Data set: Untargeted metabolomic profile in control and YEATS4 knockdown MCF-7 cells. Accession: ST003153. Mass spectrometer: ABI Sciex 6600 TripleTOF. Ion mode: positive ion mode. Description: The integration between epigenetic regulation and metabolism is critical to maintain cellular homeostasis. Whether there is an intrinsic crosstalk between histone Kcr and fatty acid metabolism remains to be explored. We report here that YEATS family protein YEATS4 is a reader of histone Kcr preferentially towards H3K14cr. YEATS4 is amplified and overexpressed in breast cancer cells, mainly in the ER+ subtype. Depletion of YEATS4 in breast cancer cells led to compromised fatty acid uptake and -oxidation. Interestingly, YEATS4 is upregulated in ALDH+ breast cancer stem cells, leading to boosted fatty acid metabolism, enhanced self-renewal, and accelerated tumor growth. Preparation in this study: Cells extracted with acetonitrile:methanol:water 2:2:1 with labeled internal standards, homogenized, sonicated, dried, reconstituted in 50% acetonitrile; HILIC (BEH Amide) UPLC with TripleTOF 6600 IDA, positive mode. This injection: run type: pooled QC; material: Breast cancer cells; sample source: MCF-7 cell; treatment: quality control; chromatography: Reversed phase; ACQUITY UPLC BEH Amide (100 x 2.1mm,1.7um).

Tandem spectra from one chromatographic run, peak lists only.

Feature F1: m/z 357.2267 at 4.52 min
peaks = {46.981: 25, 69.101: 25, 70.067: 100, 86.100: 25, 104.138: 50, 112.918: 25, 121.946: 25, 127.080: 25, 131.058: 25, 145.148: 25, 154.904: 25, 170.921: 25, 171.121: 25, 172.953: 25, 186.933: 25, 197.939: 25, 214.956: 50, 228.044: 50, 238.015: 50, 244.032: 50, 256.979: 50, 337.122: 50}

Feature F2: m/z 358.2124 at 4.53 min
peaks = {69.039: 2, 70.066: 9, 84.050: 2, 86.100: 12, 98.978: 28, 116.076: 9, 120.083: 2, 132.106: 7, 149.173: 2, 152.954: 2, 153.999: 2, 154.942: 2, 156.085: 2, 164.120: 2, 170.056: 2, 214.960: 15, 227.113: 9, 239.205: 5, 256.975: 100, 274.985: 9, 338.088: 5, 341.110: 5}

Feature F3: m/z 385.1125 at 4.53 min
peaks = {102.060: 25, 105.858: 25, 113.057: 25, 118.075: 25, 127.089: 25, 138.959: 25, 143.093: 25, 150.839: 25, 155.087: 50, 190.063: 25, 198.961: 25, 200.946: 25, 209.203: 25, 213.073: 25, 213.981: 50, 214.962: 25, 215.984: 25, 232.077: 25, 240.108: 25, 242.971: 25, 248.975: 25, 256.970: 100}

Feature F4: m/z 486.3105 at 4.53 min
peaks = {70.069: 20, 85.083: 20, 85.978: 20, 94.099: 20, 106.135: 20, 138.096: 20, 169.138: 20, 182.087: 20, 195.969: 20, 197.143: 40, 213.997: 20, 214.971: 20, 224.255: 20, 234.970: 20, 242.275: 20, 262.105: 20, 271.732: 20, 273.156: 20, 280.225: 20, 298.084: 20, 302.109: 20, 328.047: 100}

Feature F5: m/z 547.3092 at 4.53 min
peaks = {70.066: 16, 129.106: 11, 155.089: 16, 171.112: 5, 172.115: 5, 184.085: 11, 187.110: 5, 187.878: 5, 189.084: 5, 194.103: 5, 212.112: 16, 265.183: 11, 283.190: 100, 293.172: 11, 311.182: 27, 354.228: 54, 382.229: 21, 490.277: 11, 512.257: 11, 512.937: 11, 518.273: 11, 529.292: 11}

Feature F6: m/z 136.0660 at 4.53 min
peaks = {44.051: 4, 44.999: 4, 46.062: 4, 47.005: 4, 48.933: 4, 52.048: 4, 52.893: 4, 55.018: 9, 57.060: 4, 60.919: 4, 65.044: 9, 67.031: 9, 71.958: 4, 77.037: 4, 82.044: 9, 91.060: 4, 92.025: 18, 94.052: 4, 109.014: 9, 115.932: 4, 119.041: 100, 136.069: 22}

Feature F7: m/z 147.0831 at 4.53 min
peaks = {40.970: 25, 45.036: 25, 64.930: 75, 65.045: 25, 69.067: 25, 72.087: 25, 73.089: 25, 75.004: 25, 84.083: 100, 87.904: 25, 91.056: 50, 92.032: 25, 93.074: 50, 97.030: 21, 102.930: 50, 109.016: 25, 110.137: 21, 110.977: 25, 117.063: 25, 117.964: 25, 119.062: 25, 129.103: 25}

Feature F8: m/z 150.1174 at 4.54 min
peaks = {44.051: 2, 44.980: 3, 56.050: 69, 61.012: 100, 70.067: 3, 74.025: 8, 87.027: 5, 88.077: 2, 102.058: 2}

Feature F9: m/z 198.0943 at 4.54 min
peaks = {43.018: 2, 54.988: 6, 56.050: 9, 61.010: 6, 69.045: 2, 71.953: 4, 74.027: 2, 96.058: 96, 98.978: 100, 110.072: 5, 120.061: 2, 138.071: 69, 156.083: 2}

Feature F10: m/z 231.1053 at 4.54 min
peaks = {53.058: 28, 54.987: 28, 56.966: 28, 58.067: 14, 70.058: 14, 71.956: 14, 77.040: 14, 84.046: 100, 85.029: 41, 86.078: 14, 96.059: 55, 98.978: 100, 99.980: 41, 102.065: 14, 108.996: 14, 109.995: 14, 116.073: 14, 117.982: 14, 123.982: 14, 130.050: 55, 133.050: 14, 138.073: 41}

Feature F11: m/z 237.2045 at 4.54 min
peaks = {44.048: 11, 70.051: 11, 80.061: 11, 86.100: 11, 93.036: 11, 98.978: 33, 108.054: 11, 118.071: 22, 125.072: 100, 128.057: 11, 129.922: 22, 130.045: 11, 146.064: 65, 148.044: 11, 152.813: 9, 153.140: 9, 153.915: 9, 154.062: 9, 159.107: 11, 179.127: 11, 191.060: 11, 207.115: 11}

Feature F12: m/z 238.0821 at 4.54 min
peaks = {56.055: 33, 56.966: 100, 57.069: 67, 59.048: 33, 66.953: 33, 67.054: 33, 68.049: 33, 74.934: 33, 80.050: 33, 81.038: 33, 84.048: 67, 86.098: 100, 87.048: 33, 95.060: 33, 97.062: 33, 97.992: 33, 125.072: 67, 125.989: 67, 130.051: 67, 156.101: 67, 174.084: 67, 196.928: 67}

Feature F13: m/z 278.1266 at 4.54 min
peaks = {40.954: 25, 55.914: 25, 56.064: 25, 60.063: 25, 70.061: 25, 71.944: 25, 76.023: 25, 78.989: 25, 81.978: 25, 84.043: 25, 98.071: 25, 98.979: 100, 104.055: 50, 122.068: 25, 130.055: 75, 138.089: 25, 140.076: 25, 145.082: 25, 146.916: 25, 147.075: 25, 152.047: 50, 155.075: 25}

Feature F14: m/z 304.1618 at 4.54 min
peaks = {44.049: 33, 69.033: 33, 74.061: 67, 76.046: 33, 78.086: 33, 86.065: 67, 96.027: 33, 98.978: 67, 105.000: 33, 111.118: 33, 113.076: 33, 114.060: 33, 116.073: 67, 130.933: 33, 142.054: 33, 143.038: 33, 155.056: 33, 163.971: 67, 172.951: 67, 173.077: 67, 202.167: 67, 202.943: 100}

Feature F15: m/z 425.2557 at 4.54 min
peaks = {70.067: 100, 72.086: 40, 74.062: 20, 108.039: 20, 116.073: 20, 120.084: 20, 132.106: 20, 153.845: 40, 155.918: 20, 169.147: 20, 178.017: 20, 185.149: 20, 198.157: 20, 203.950: 20, 204.759: 40, 212.233: 20, 213.128: 80, 228.841: 20, 247.774: 20, 247.996: 20, 260.077: 20, 384.149: 40}

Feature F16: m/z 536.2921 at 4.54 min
peaks = {70.071: 14, 86.101: 21, 132.105: 14, 143.120: 14, 147.076: 14, 155.087: 40, 182.090: 35, 201.133: 21, 221.090: 14, 240.175: 21, 242.124: 14, 268.174: 100, 269.125: 14, 281.061: 72, 326.976: 14, 337.197: 35, 341.027: 14, 355.210: 28, 415.063: 21, 503.124: 47, 518.257: 21, 536.289: 99}

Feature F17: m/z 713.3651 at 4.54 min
peaks = {74.061: 10, 203.112: 15, 230.286: 10, 268.183: 10, 281.056: 15, 310.157: 10, 328.167: 38, 346.178: 15, 368.202: 25, 385.191: 10, 403.198: 10, 405.222: 10, 411.196: 25, 419.225: 10, 429.214: 87, 447.227: 28, 469.253: 10, 486.230: 10, 530.266: 100, 536.299: 15, 677.338: 61, 695.357: 20}

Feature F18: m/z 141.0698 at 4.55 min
peaks = {42.035: 2, 54.034: 4, 54.988: 4, 55.990: 2, 71.957: 2, 81.048: 100, 82.058: 5, 83.000: 2, 95.063: 26, 98.978: 4, 99.985: 2, 111.007: 2, 123.061: 26}

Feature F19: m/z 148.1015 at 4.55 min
peaks = {45.034: 16, 46.996: 16, 56.056: 4, 56.915: 4, 57.066: 4, 58.067: 21, 59.048: 4, 60.085: 8, 62.977: 12, 64.025: 4, 64.907: 4, 65.042: 8, 66.020: 4, 70.036: 4, 74.007: 100, 81.049: 21, 87.018: 4, 88.021: 16, 89.043: 4, 102.004: 21, 123.058: 12, 148.104: 8}

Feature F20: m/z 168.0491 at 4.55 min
peaks = {43.033: 39, 44.049: 39, 45.035: 26, 56.049: 13, 59.049: 26, 65.038: 13, 67.058: 13, 77.042: 26, 84.997: 26, 87.081: 39, 94.070: 26, 95.073: 26, 103.060: 39, 105.065: 26, 108.013: 65, 114.005: 26, 120.084: 76, 121.084: 39, 122.093: 39, 126.024: 100, 150.055: 26, 151.071: 26}

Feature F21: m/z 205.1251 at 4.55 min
peaks = {44.051: 5, 46.029: 2, 55.056: 5, 56.965: 37, 60.047: 28, 72.082: 68, 91.058: 5, 100.011: 5, 115.056: 9, 117.059: 7, 118.071: 86, 120.928: 7, 130.069: 7, 132.085: 12, 142.070: 9, 143.076: 24, 144.085: 24, 146.064: 100, 159.094: 9, 163.972: 28, 170.069: 9, 188.082: 7}

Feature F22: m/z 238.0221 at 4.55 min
peaks = {56.051: 33, 57.070: 33, 59.051: 33, 64.926: 33, 72.080: 33, 81.961: 33, 83.025: 33, 84.046: 33, 87.050: 67, 87.961: 33, 96.132: 33, 98.951: 33, 102.056: 33, 106.965: 33, 110.063: 67, 118.068: 67, 125.077: 67, 126.065: 67, 128.073: 67, 146.055: 67, 147.075: 67, 196.989: 100}

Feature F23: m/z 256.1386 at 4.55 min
peaks = {42.007: 13, 43.038: 13, 45.035: 13, 54.985: 13, 62.052: 13, 86.101: 13, 88.082: 13, 89.034: 13, 96.857: 13, 97.073: 13, 98.978: 100, 103.930: 13, 112.003: 13, 112.925: 26, 114.060: 13, 118.013: 13, 123.058: 13, 123.829: 13, 126.016: 13, 154.939: 39, 170.056: 26, 196.956: 26}

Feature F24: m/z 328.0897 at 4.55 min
peaks = {98.983: 8, 107.090: 4, 120.086: 4, 122.960: 4, 132.096: 8, 137.118: 4, 138.061: 4, 140.045: 4, 150.064: 4, 152.062: 8, 154.949: 4, 156.036: 4, 157.973: 8, 170.056: 8, 172.948: 8, 196.946: 8, 198.963: 16, 213.100: 8, 214.964: 100, 262.752: 8, 269.970: 8, 270.975: 19}

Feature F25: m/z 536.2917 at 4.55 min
peaks = {70.068: 9, 98.976: 9, 132.105: 9, 147.066: 13, 147.998: 9, 155.084: 31, 201.137: 13, 223.069: 13, 240.184: 9, 256.972: 27, 258.154: 9, 268.171: 26, 269.125: 13, 281.061: 64, 299.070: 13, 327.218: 9, 337.207: 9, 355.218: 13, 415.058: 18, 503.127: 13, 518.270: 13, 536.296: 100}

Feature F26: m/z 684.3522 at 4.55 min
peaks = {86.098: 17, 120.081: 17, 194.773: 8, 201.130: 8, 201.914: 8, 207.030: 8, 221.096: 25, 224.074: 8, 240.179: 8, 254.104: 8, 259.119: 33, 277.133: 25, 281.061: 25, 295.144: 25, 337.200: 17, 341.027: 17, 355.215: 17, 362.221: 58, 390.219: 100, 429.113: 33, 536.309: 17, 577.625: 17}

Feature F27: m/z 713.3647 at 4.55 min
peaks = {181.923: 7, 203.106: 7, 291.284: 7, 300.170: 7, 328.164: 17, 346.170: 14, 355.096: 7, 368.188: 7, 390.216: 10, 400.384: 7, 411.213: 14, 429.217: 92, 433.221: 7, 447.221: 30, 469.238: 7, 486.240: 10, 512.257: 14, 530.272: 100, 548.277: 14, 651.324: 10, 677.353: 40, 695.372: 10}

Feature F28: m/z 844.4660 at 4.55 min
peaks = {163.138: 13, 169.952: 13, 178.182: 13, 195.146: 13, 210.040: 13, 216.223: 13, 227.111: 13, 244.964: 13, 250.868: 13, 267.139: 13, 276.273: 13, 303.270: 26, 368.199: 26, 429.212: 94, 447.230: 65, 530.256: 88, 548.274: 73, 570.298: 26, 677.360: 65, 695.361: 26, 711.421: 26, 713.372: 100}

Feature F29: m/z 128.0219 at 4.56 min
peaks = {40.909: 5, 41.041: 5, 42.036: 5, 43.031: 5, 44.050: 100, 45.036: 10, 46.898: 4, 47.932: 4, 53.958: 4, 55.058: 5, 57.053: 4, 58.004: 4, 60.913: 4, 63.899: 4, 66.008: 4, 66.964: 14, 68.057: 4, 70.057: 4, 80.963: 5, 82.067: 5, 95.121: 5, 110.010: 5}

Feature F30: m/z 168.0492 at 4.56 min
peaks = {43.033: 34, 44.051: 100, 45.036: 34, 51.915: 17, 59.051: 86, 60.960: 51, 67.055: 17, 69.048: 34, 70.029: 17, 80.059: 34, 81.044: 34, 84.995: 34, 85.971: 34, 94.068: 69, 103.057: 34, 104.056: 34, 105.064: 86, 108.021: 34, 120.084: 86, 122.092: 51, 126.023: 96, 150.062: 34}

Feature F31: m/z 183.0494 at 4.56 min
peaks = {44.051: 56, 45.034: 42, 56.984: 14, 58.029: 28, 64.968: 14, 71.952: 28, 73.042: 56, 77.035: 14, 80.997: 14, 83.000: 28, 84.001: 28, 90.983: 14, 92.058: 14, 95.060: 14, 96.058: 14, 98.986: 28, 99.980: 14, 100.979: 100, 102.080: 14, 108.016: 70, 108.998: 84, 126.022: 78}

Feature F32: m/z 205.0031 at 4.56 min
peaks = {44.050: 5, 56.965: 66, 60.045: 23, 72.081: 32, 84.048: 3, 85.995: 6, 91.056: 3, 100.009: 18, 115.059: 5, 118.069: 64, 120.931: 10, 130.074: 8, 132.087: 10, 142.069: 9, 143.078: 9, 144.083: 14, 146.064: 40, 159.096: 8, 163.974: 100, 170.067: 8, 181.988: 6, 188.074: 5}

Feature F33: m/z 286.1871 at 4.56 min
peaks = {70.065: 100, 72.084: 13, 86.103: 4, 98.976: 9, 110.073: 18, 114.051: 4, 116.071: 4, 118.849: 4, 119.081: 4, 127.094: 9, 129.877: 4, 132.101: 4, 152.060: 9, 155.082: 9, 156.083: 13, 163.970: 9, 167.968: 9, 169.139: 9, 204.040: 13, 223.082: 9, 227.079: 9, 240.110: 18}

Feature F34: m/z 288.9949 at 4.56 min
peaks = {56.968: 3, 163.972: 100, 181.986: 4, 207.018: 3}

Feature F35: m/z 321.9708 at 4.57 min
peaks = {55.031: 5, 56.966: 5, 86.096: 5, 90.059: 9, 98.959: 5, 117.927: 5, 123.081: 5, 136.082: 5, 163.974: 100, 170.034: 5, 175.901: 5, 176.020: 5, 178.064: 5, 181.992: 9, 183.984: 5, 190.910: 5, 191.997: 5, 204.040: 14, 214.966: 43, 235.080: 9, 261.950: 9, 321.966: 9}

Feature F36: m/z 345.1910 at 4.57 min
peaks = {44.054: 25, 86.064: 25, 88.041: 25, 98.986: 25, 114.060: 75, 115.094: 25, 118.081: 25, 123.062: 25, 140.060: 25, 143.088: 50, 146.103: 25, 146.821: 25, 157.106: 25, 158.908: 25, 161.088: 25, 163.976: 50, 164.953: 25, 185.101: 100, 214.102: 50, 214.964: 50, 218.957: 50, 297.924: 50}

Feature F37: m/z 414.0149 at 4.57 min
peaks = {163.974: 6, 288.995: 100, 307.009: 3, 414.016: 2}

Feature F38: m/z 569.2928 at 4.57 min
peaks = {91.920: 4, 113.915: 4, 118.983: 4, 148.015: 4, 163.976: 18, 174.849: 4, 184.085: 4, 205.091: 4, 236.199: 4, 243.991: 4, 245.039: 4, 252.089: 4, 253.159: 4, 256.157: 4, 276.263: 4, 289.000: 100, 290.009: 4, 307.016: 7, 422.214: 15, 437.979: 7, 443.975: 7, 569.291: 83}

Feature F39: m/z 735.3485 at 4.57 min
peaks = {112.107: 4, 165.806: 4, 168.054: 4, 207.872: 4, 232.060: 4, 247.255: 4, 259.758: 4, 313.054: 4, 313.181: 4, 323.196: 4, 331.078: 4, 333.314: 4, 353.244: 4, 365.276: 4, 394.992: 4, 396.023: 4, 398.042: 4, 434.272: 7, 505.579: 7, 569.308: 7, 624.986: 7, 735.350: 100}

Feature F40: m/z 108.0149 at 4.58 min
peaks = {40.011: 86, 41.052: 86, 44.051: 86, 52.968: 86, 56.040: 86, 58.076: 86, 63.066: 86, 65.021: 86, 66.090: 100, 70.040: 86, 73.018: 86, 73.998: 86, 75.024: 86, 79.088: 86, 80.054: 86, 81.063: 86, 85.963: 86, 90.916: 86, 93.059: 86, 96.052: 100, 98.090: 86, 101.045: 86}

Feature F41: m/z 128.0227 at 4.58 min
peaks = {42.034: 3, 44.050: 100, 66.967: 4, 80.982: 3}

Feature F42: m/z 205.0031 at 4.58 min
peaks = {56.966: 39, 60.049: 3, 72.082: 6, 85.992: 8, 97.993: 3, 100.009: 6, 117.072: 4, 118.068: 24, 120.928: 7, 132.085: 5, 142.071: 4, 143.075: 4, 144.085: 8, 146.064: 15, 159.096: 4, 161.956: 3, 163.974: 100, 170.065: 4, 181.992: 4}

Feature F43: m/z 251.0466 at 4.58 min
peaks = {44.050: 4, 108.016: 14, 126.027: 100}

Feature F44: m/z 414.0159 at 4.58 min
peaks = {108.017: 3, 126.027: 35, 163.978: 5, 288.997: 100, 414.016: 2}

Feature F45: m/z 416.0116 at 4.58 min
peaks = {60.054: 3, 126.028: 3, 163.974: 11, 168.054: 3, 288.997: 100, 289.999: 5, 290.996: 97, 292.998: 3, 307.011: 5, 309.014: 5, 385.240: 3, 414.001: 5}

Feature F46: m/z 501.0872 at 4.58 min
peaks = {126.025: 100, 251.043: 96}

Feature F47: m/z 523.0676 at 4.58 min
peaks = {126.025: 8, 148.010: 100, 251.050: 7, 273.026: 48, 398.034: 19}

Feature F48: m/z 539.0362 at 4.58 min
peaks = {126.023: 3, 148.008: 9, 163.983: 22, 273.031: 6, 288.992: 43, 307.004: 3, 398.028: 3, 414.016: 100, 415.014: 4}

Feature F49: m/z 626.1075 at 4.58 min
peaks = {126.023: 7, 251.046: 100, 376.069: 17}

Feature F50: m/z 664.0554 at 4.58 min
peaks = {126.030: 3, 251.050: 50, 288.997: 3, 376.069: 15, 414.016: 100, 428.053: 3, 476.532: 3, 539.039: 6}

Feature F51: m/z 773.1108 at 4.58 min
peaks = {273.033: 3, 398.050: 16, 523.073: 100, 648.089: 5, 773.105: 6}

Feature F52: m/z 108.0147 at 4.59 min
peaks = {41.980: 86, 44.053: 100, 58.014: 86, 61.916: 86, 62.980: 86, 75.004: 86, 75.980: 86, 81.045: 100, 83.090: 86, 84.031: 86, 85.918: 86, 88.923: 86, 91.030: 86, 92.083: 86, 92.868: 86, 94.967: 86, 95.895: 86, 102.972: 86}

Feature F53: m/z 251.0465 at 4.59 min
peaks = {44.050: 3, 108.016: 15, 126.027: 100}

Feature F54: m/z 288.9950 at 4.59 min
peaks = {108.016: 12, 126.027: 100, 163.976: 49}

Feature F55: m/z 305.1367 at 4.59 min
peaks = {83.062: 22, 95.064: 12, 110.073: 76, 112.090: 84, 124.081: 36, 150.062: 100, 152.078: 12, 156.085: 25, 163.976: 27, 199.090: 33, 200.088: 23, 203.109: 12, 214.106: 30, 226.108: 44, 232.115: 39, 243.135: 41, 244.122: 45, 259.128: 19, 261.143: 21, 270.101: 71, 288.112: 16, 305.135: 37}

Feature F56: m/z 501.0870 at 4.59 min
peaks = {126.027: 100, 251.046: 90}

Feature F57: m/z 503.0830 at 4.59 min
peaks = {108.014: 2, 126.027: 83, 127.026: 3, 128.021: 17, 251.050: 100, 252.051: 5, 253.045: 34, 269.164: 2, 272.163: 2, 290.176: 2}

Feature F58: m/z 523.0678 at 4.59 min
peaks = {148.008: 100, 251.050: 3, 253.040: 3, 273.026: 53, 398.039: 17}

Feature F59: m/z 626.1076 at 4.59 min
peaks = {126.025: 5, 251.048: 100, 376.063: 15}

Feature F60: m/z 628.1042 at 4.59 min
peaks = {126.027: 10, 128.021: 2, 251.048: 100, 252.053: 4, 253.045: 39, 376.072: 12, 378.064: 16}
